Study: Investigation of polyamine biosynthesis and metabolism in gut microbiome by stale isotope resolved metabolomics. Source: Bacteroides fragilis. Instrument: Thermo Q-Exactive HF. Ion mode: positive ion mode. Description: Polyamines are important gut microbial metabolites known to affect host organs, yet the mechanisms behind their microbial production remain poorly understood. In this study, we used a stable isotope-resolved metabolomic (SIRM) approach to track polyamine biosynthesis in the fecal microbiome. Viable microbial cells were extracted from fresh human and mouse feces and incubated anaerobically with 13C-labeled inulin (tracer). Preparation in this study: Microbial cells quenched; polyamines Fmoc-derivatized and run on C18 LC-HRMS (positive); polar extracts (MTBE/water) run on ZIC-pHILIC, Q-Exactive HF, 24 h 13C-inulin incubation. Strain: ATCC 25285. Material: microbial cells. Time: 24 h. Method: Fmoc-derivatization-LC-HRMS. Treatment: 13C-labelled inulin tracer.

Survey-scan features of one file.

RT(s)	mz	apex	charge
962	341.3051	8.3e6	1
962	547.2591	4.9e6	1
962	111.0920	4.5e6	-
962	112.0872	4.0e6	-
962	122.0715	3.5e6	-
962	118.0865	3.1e6	-
962	533.2434	2.7e6	1
962	272.2584	2.4e6	-
962	149.0823	1.8e6	-
962	103.0870	1.6e6	-
962	113.0713	1.6e6	-
962	249.1477	1.5e6	-
962	101.0350	1.2e6	-
962	555.2255	1.0e6	1
962	114.1029	1.0e6	-
962	84.0562	9.0e5	-
962	142.0976	8.6e5	-
962	128.0820	8.4e5	-
962	115.0869	8.1e5	-
962	76.0399	8.1e5	-
963	494.3265	2.8e6	1
963	128.1184	2.7e6	-
963	140.0819	2.7e6	-
963	98.0717	2.0e6	-
964	381.2975	2.5e6	1
965	360.3188	3.0e6	1
966	267.2683	1.6e6	-
967	112.0872	4.3e6	-
967	82.0532	2.5e6	-
967	85.0402	2.3e6	-
967	387.2754	1.3e6	-
967	574.3503	9.5e5	-
967	123.0793	7.2e6	1
967	685.4353	4.1e6	1
967	552.3682	2.3e6	1
967	299.2581	1.4e6	-
967	509.4564	8.5e5	-
967	534.3576	8.4e5	-
967	711.5012	7.7e5	-
969	399.3105	1.1e6	1
970	109.0764	1.5e6	-
970	110.0716	6.8e6	1
970	111.0920	4.6e6	-
970	112.0872	3.9e6	1
970	122.0715	3.7e6	-
970	153.1135	2.9e6	-
970	99.0921	1.3e6	-
970	192.1244	1.2e6	-
970	167.1292	1.2e6	-
970	84.0643	8.2e5	-
971	217.1196	7.7e5	-
973	111.0205	7.4e6	-
973	110.0203	2.4e6	-
973	85.0402	2.3e6	-
973	207.0176	1.0e6	-
973	109.0764	9.2e5	-
973	111.5222	7.8e5	-
975	111.0205	6.1e6	-
977	596.5975	1.3e6	-
977	506.3630	1.1e6	1
977	562.3501	8.3e5	1
978	81.0453	3.3e6	-
978	122.0714	1.8e6	-
978	99.0557	2.1e6	-
978	113.0712	1.2e6	-
982	452.3159	5.7e6	-
982	496.3421	4.3e6	1
982	319.2996	3.5e6	1
982	518.3242	3.5e6	1
982	256.2635	1.9e6	1
982	474.2983	8.7e5	-
982	285.2424	1.2e6	-
982	701.6916	9.9e5	1
983	83.0610	7.2e6	-
984	123.0793	6.2e6	-
985	453.3193	1.8e6	-
985	520.3781	7.9e5	-
987	298.3105	1.2e6	-
989	85.0766	8.3e6	-
990	305.2951	1.6e6	-
990	298.2740	1.1e6	1
991	520.3428	1.8e6	1
992	123.0405	1.2e6	-
993	83.0609	7.8e6	-
993	111.0920	4.0e6	-
993	123.0793	3.9e6	-
993	112.0872	3.0e6	-
993	122.0715	2.6e6	1
993	87.0922	2.1e6	-
993	128.1183	1.5e6	-
993	155.1291	1.3e6	-
993	114.1029	9.7e5	-
993	533.2435	9.1e5	1
993	548.2628	8.7e5	-
994	101.0714	2.7e6	-
994	99.0557	1.8e6	-
994	82.0531	1.3e6	-
994	85.0402	1.1e6	-
995	314.3053	7.9e5	1
996	536.3736	1.2e6	1
996	187.0565	8.0e5	-
997	125.9864	6.2e6	-
997	123.0793	3.6e6	-
997	81.0453	1.9e6	-
997	338.3417	4.5e6	1
997	83.5364	3.5e6	-
997	122.0715	1.7e6	-
997	282.2792	9.9e5	-
997	548.2625	8.7e5	-
998	111.0205	8.3e6	-
998	169.0459	4.3e6	-
998	235.7014	1.3e6	2
999	110.0716	3.7e6	-
999	83.0380	3.8e6	-
999	164.0669	2.3e6	1
999	104.0306	1.8e6	-
999	173.0673	1.6e6	-
999	165.0510	8.7e5	-
999	124.0439	8.2e5	-
1000	319.3359	9.1e5	-
1000	392.2304	2.6e6	1
1000	88.0237	2.4e6	-
1000	223.1770	2.3e6	-
1000	103.0507	1.2e6	-
1001	91.5429	4.2e6	-
1001	208.1535	1.0e6	2
1001	83.0152	8.4e5	-
1002	99.5128	4.8e6	-
1002	119.5470	2.2e6	-
1002	364.2368	1.9e6	-
1002	100.0248	1.4e6	-
1002	297.7421	8.9e5	-
1002	287.6638	3.6e6	2
1002	128.0194	3.0e6	1
1002	110.0090	2.5e6	-
1002	136.0081	1.5e6	-
1002	280.6515	1.1e6	-
1002	216.9507	1.1e6	-
1002	146.0299	9.8e5	-
1002	365.2404	8.7e5	-
1002	202.6636	7.8e5	-
1003	279.6482	3.5e6	2
1003	88.0237	3.4e6	-
1003	100.5104	2.1e6	-
1003	392.7320	1.6e6	-
1003	108.0391	1.2e6	-
1003	288.6672	9.6e5	-
1003	97.0289	8.4e5	-
1004	441.2887	1.6e6	-
1004	286.0989	9.6e5	-
1004	198.9402	9.5e5	-
1004	84.0119	8.3e5	-
1004	155.5048	8.6e6	-
1004	114.4976	6.7e6	-
1004	139.9879	5.8e6	-
1004	83.5364	5.1e6	-
1004	308.1770	4.8e6	2
1004	95.0443	4.7e6	-
1004	239.9666	4.6e6	1
1004	113.5471	4.1e6	-
1004	147.5161	3.8e6	-
1004	119.5470	3.8e6	-
1004	296.9708	3.8e6	-
1004	94.5459	3.5e6	-
1004	112.0182	3.4e6	-
1004	102.5330	2.9e6	-
1004	280.9931	2.8e6	-
1004	82.0229	2.6e6	-
1004	184.9857	2.5e6	-
1004	129.9793	2.5e6	-
1004	243.6902	2.2e6	-
1004	131.0549	2.2e6	-
1004	94.5474	2.2e6	-
1004	318.2554	2.0e6	2
1004	140.0019	1.9e6	-
1004	181.0285	1.9e6	-
1004	103.0322	1.8e6	-
1004	171.0058	1.8e6	-
1004	125.0550	1.7e6	-
1004	208.0395	1.6e6	-
1004	134.9917	1.5e6	-
1004	213.0547	1.5e6	-
1004	385.9020	1.4e6	-
1004	338.7687	1.3e6	2
1004	146.4996	1.3e6	-
1004	225.0547	1.3e6	-
1004	152.0359	1.1e6	-
1004	111.5222	9.2e5	-
1004	154.0050	8.9e5	-
1004	259.9371	8.1e5	-
1004	300.1797	7.9e5	-
1004	97.5341	7.8e5	-
1005	100.0332	6.5e6	-
1005	273.9547	6.3e6	1
1005	111.5411	5.0e6	-
1005	83.0381	4.5e6	-
1005	257.9772	2.9e6	1
1005	91.5244	1.7e6	-
1005	113.0359	1.5e6	-
1005	219.6482	1.4e6	2
